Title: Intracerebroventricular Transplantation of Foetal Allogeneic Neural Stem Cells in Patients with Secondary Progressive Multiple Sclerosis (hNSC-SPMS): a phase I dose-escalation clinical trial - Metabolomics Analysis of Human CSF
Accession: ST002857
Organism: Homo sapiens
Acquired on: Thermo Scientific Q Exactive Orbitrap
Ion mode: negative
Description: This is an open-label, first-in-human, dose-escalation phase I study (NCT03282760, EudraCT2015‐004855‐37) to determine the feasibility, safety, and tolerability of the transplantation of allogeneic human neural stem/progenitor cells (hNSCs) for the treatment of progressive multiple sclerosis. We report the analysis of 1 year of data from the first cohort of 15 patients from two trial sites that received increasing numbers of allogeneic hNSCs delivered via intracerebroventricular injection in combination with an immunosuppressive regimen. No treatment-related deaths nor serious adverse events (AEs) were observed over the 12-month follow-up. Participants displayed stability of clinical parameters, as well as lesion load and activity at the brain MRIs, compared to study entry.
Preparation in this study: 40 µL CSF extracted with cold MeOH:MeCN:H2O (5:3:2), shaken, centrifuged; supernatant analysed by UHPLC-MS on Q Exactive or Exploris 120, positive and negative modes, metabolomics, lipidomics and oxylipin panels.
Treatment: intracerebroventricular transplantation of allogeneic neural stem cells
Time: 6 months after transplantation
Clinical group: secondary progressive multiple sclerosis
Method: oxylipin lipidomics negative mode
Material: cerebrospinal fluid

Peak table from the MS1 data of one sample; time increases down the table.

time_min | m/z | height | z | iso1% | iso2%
6.01 | 196.1084 | 2.8e4 | - | - | -
6.01 | 210.1242 | 2.4e4 | - | - | -
6.02 | 239.1398 | 2.3e4 | - | - | -
6.02 | 251.1401 | 2.1e4 | - | - | -
6.03 | 239.0933 | 2.0e4 | - | - | -
6.03 | 283.0858 | 2.0e4 | - | - | -
6.03 | 174.0411 | 2.3e4 | - | - | -
6.04 | 223.1197 | 2.3e4 | - | - | -
6.04 | 294.1460 | 2.1e4 | - | - | -
6.05 | 122.0109 | 2.3e4 | - | - | -
6.05 | 272.1505 | 2.1e4 | - | - | -
6.05 | 214.1083 | 2.0e4 | - | - | -
6.05 | 136.0756 | 2.4e4 | - | - | -
6.05 | 143.0477 | 2.2e4 | - | - | -
6.05 | 210.1129 | 2.1e4 | - | - | -
6.05 | 163.0696 | 2.0e4 | - | - | -
6.06 | 265.1557 | 2.1e4 | - | - | -
6.06 | 157.0860 | 1.9e4 | - | - | -
6.07 | 223.3755 | 2.6e4 | - | - | -
6.07 | 165.2611 | 2.5e4 | - | - | -
6.08 | 388.0974 | 2.4e4 | - | - | -
6.08 | 211.0730 | 2.0e4 | - | - | -
6.09 | 202.1078 | 2.1e4 | - | - | -
6.09 | 198.0414 | 2.1e4 | - | - | -
6.09 | 160.0616 | 2.0e4 | - | - | -
6.09 | 240.0636 | 5.2e4 | - | - | -
6.10 | 119.0431 | 2.4e4 | - | - | -
6.11 | 151.0613 | 2.3e4 | - | - | -
6.11 | 229.0727 | 2.2e4 | - | - | -
6.11 | 225.0886 | 2.0e4 | - | - | -
6.12 | 213.1239 | 2.1e4 | - | - | -
6.13 | 140.0452 | 2.4e4 | - | - | -
6.13 | 170.1177 | 2.1e4 | - | - | -
6.14 | 193.0724 | 2.0e4 | - | - | -
6.15 | 618.4771 | 5.9e4 | 1 | 42 | -
6.15 | 391.0730 | 2.4e4 | - | - | -
6.16 | 240.0639 | 3.6e4 | - | - | -
6.17 | 210.0878 | 2.5e4 | - | - | -
6.17 | 180.0561 | 2.0e4 | - | - | -
6.19 | 155.0896 | 2.3e4 | - | - | -
6.20 | 251.1400 | 2.6e4 | - | - | -
6.20 | 143.0477 | 2.3e4 | - | - | -
6.20 | 186.0413 | 2.2e4 | - | - | -
6.21 | 127.0389 | 2.3e4 | - | - | -
6.21 | 248.1040 | 2.0e4 | - | - | -
6.21 | 171.0431 | 2.0e4 | - | - | -
6.21 | 200.0459 | 2.3e4 | - | - | -
6.21 | 214.0616 | 2.2e4 | - | - | -
6.21 | 120.0078 | 2.1e4 | - | - | -
6.21 | 226.1193 | 2.1e4 | - | - | -
6.22 | 257.1043 | 2.2e4 | - | - | -
6.22 | 112.0754 | 2.0e4 | - | - | -
6.23 | 224.1035 | 2.4e4 | - | - | -
6.24 | 223.1196 | 2.5e4 | - | - | -
6.24 | 196.0720 | 2.6e4 | - | - | -
6.24 | 208.0973 | 2.2e4 | - | - | -
6.24 | 174.0412 | 2.0e4 | - | - | -
6.24 | 117.0081 | 1.9e4 | - | - | -
6.25 | 567.0883 | 2.5e4 | - | - | -
6.25 | 225.1604 | 2.2e4 | - | - | -
6.26 | 240.0634 | 4.2e4 | - | - | -
6.26 | 113.0231 | 2.2e4 | - | - | -
6.26 | 231.1134 | 2.1e4 | - | - | -
6.26 | 196.0510 | 2.1e4 | - | - | -
6.26 | 223.0729 | 2.0e4 | - | - | -
6.26 | 153.0295 | 2.0e4 | - | - | -
6.26 | 170.1177 | 2.2e4 | - | - | -
6.26 | 258.1247 | 2.1e4 | - | - | -
6.26 | 190.0865 | 1.9e4 | - | - | -
6.28 | 224.1286 | 2.2e4 | - | - | -
6.28 | 142.0147 | 2.0e4 | - | - | -
6.29 | 194.0464 | 2.0e4 | - | - | -
6.30 | 257.1043 | 2.8e4 | - | - | -
6.30 | 108.0077 | 2.1e4 | - | - | -
6.30 | 272.1505 | 2.2e4 | - | - | -
6.30 | 229.0727 | 2.2e4 | - | - | -
6.30 | 100.9322 | 2.0e4 | - | - | -
6.30 | 463.2339 | 2.0e4 | - | - | -
6.31 | 227.1032 | 2.6e4 | - | - | -
6.32 | 189.0852 | 2.2e4 | - | - | -
6.32 | 189.0410 | 2.2e4 | - | - | -
6.34 | 172.0381 | 2.2e4 | - | - | -
6.34 | 198.0415 | 2.2e4 | - | - | -
6.34 | 140.0579 | 2.0e4 | - | - | -
6.36 | 155.0896 | 2.2e4 | - | - | -
6.38 | 129.0320 | 5.9e4 | - | - | -
6.38 | 168.0194 | 2.0e4 | - | - | -
6.38 | 226.0982 | 1.9e4 | - | - | -
6.38 | 145.0585 | 1.9e4 | - | - | -
6.38 | 233.1292 | 2.1e4 | - | - | -
6.39 | 249.9780 | 3.4e4 | - | - | -
6.39 | 186.0413 | 2.0e4 | - | - | -
6.40 | 223.1197 | 2.4e4 | - | - | -
6.40 | 136.0756 | 2.1e4 | - | - | -
6.40 | 294.1460 | 2.2e4 | - | - | -
6.40 | 224.1035 | 2.2e4 | - | - | -
6.42 | 119.0431 | 2.4e4 | - | - | -
6.42 | 113.0231 | 2.1e4 | - | - | -
6.42 | 141.0297 | 1.9e4 | - | - | -
6.44 | 202.0728 | 2.1e4 | - | - | -
